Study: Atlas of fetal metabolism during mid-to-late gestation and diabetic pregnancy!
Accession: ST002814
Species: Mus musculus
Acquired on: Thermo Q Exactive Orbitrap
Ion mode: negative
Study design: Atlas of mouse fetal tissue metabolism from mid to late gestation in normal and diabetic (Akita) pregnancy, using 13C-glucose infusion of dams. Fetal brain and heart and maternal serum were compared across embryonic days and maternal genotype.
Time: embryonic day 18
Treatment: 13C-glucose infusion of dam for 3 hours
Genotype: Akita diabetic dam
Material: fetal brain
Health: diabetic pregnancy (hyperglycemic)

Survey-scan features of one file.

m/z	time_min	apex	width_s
469.248	1.60	1.8e5	21
738.489	1.60	1.7e5	27
412.188	1.60	1.7e5	24
298.238	1.60	1.6e5	24
244.137	1.60	1.4e5	9
276.233	1.60	1.4e5	21
814.522	1.60	1.3e5	24
269.139	1.60	1.3e5	24
271.227	1.60	1.2e5	24
255.247	1.60	1.2e5	18
299.258	1.60	1.2e5	18
368.262	1.60	1.2e5	27
341.280	1.60	1.1e5	24
270.207	1.60	1.0e5	24
267.092	1.60	9.3e4	18
227.156	1.60	8.3e4	15
524.297	1.60	7.8e4	21
225.185	1.60	7.4e4	18
91.176	1.60	7.0e4	24
401.289	1.60	6.3e4	21
345.128	1.60	5.5e4	21
384.311	1.60	5.5e4	21
283.191	1.60	5.2e4	24
716.522	1.60	5.1e4	30
287.222	1.60	4.9e4	18
483.273	1.60	3.4e4	21
340.248	1.65	1.6e5	21
294.243	1.65	1.5e5	27
329.269	1.65	1.4e5	24
280.201	1.65	1.3e5	27
265.107	1.65	1.2e5	18
421.154	1.65	1.1e5	24
250.075	1.65	1.1e5	15
401.159	1.65	9.6e4	18
211.133	1.65	9.5e4	15
300.270	1.65	7.9e4	21
597.302	1.65	7.2e4	18
322.238	1.65	6.8e4	21
210.149	1.65	6.3e4	24
509.287	1.65	6.1e4	27
290.212	1.65	5.5e4	18
278.372	1.65	5.4e4	21
403.188	1.65	5.2e4	18
478.292	1.70	2.1e5	27
308.222	1.70	2.0e5	21
500.276	1.70	1.5e5	21
436.282	1.70	1.4e5	24
599.319	1.70	1.4e5	27
198.185	1.70	1.3e5	21
253.144	1.70	9.1e4	12
344.280	1.70	7.7e4	18
213.148	1.70	6.1e4	18
313.078	1.70	6.0e4	30
324.217	1.70	5.6e4	15
800.559	1.70	4.9e4	12
241.180	1.70	4.8e4	24
345.206	1.70	4.6e4	18
165.039	1.75	2.2e5	18
326.233	1.75	1.5e5	18
155.106	1.75	1.4e5	21
409.235	1.75	1.2e5	24
185.117	1.75	8.3e4	30
91.243	1.75	5.4e4	27
184.133	1.75	5.0e4	30
278.199	1.75	4.9e4	15
215.164	1.75	4.6e4	18
413.192	1.75	3.7e4	12
540.329	1.75	3.6e4	15
280.310	1.80	2.2e5	12
163.075	1.80	1.8e5	15
171.101	1.80	1.7e5	24
182.935	1.80	1.7e5	40
242.175	1.80	1.5e5	12
143.070	1.80	1.4e5	24
182.987	1.80	1.3e5	45
257.139	1.80	1.2e5	18
280.294	1.80	1.2e5	24
148.951	1.80	1.1e5	15
243.159	1.80	9.7e4	24
280.325	1.80	9.6e4	15
485.386	1.80	7.6e4	15
462.298	1.80	7.4e4	18
604.324	1.80	7.3e4	18
580.324	1.80	6.9e4	15
464.313	1.80	6.2e4	24
435.250	1.80	5.3e4	15
184.932	1.80	4.9e4	77
182.979	1.80	4.7e4	148
201.148	1.80	4.5e4	24
99.044	1.80	4.4e4	17
460.327	1.80	4.2e4	15
200.092	1.80	4.0e4	21
170.117	1.85	2.1e5	33
232.068	1.85	1.8e5	15
528.292	1.85	1.5e5	18
917.475	1.85	8.7e4	21
465.143	1.85	8.5e4	12
246.080	1.85	8.0e4	18
169.122	1.85	5.8e4	27
293.175	1.85	5.0e4	48
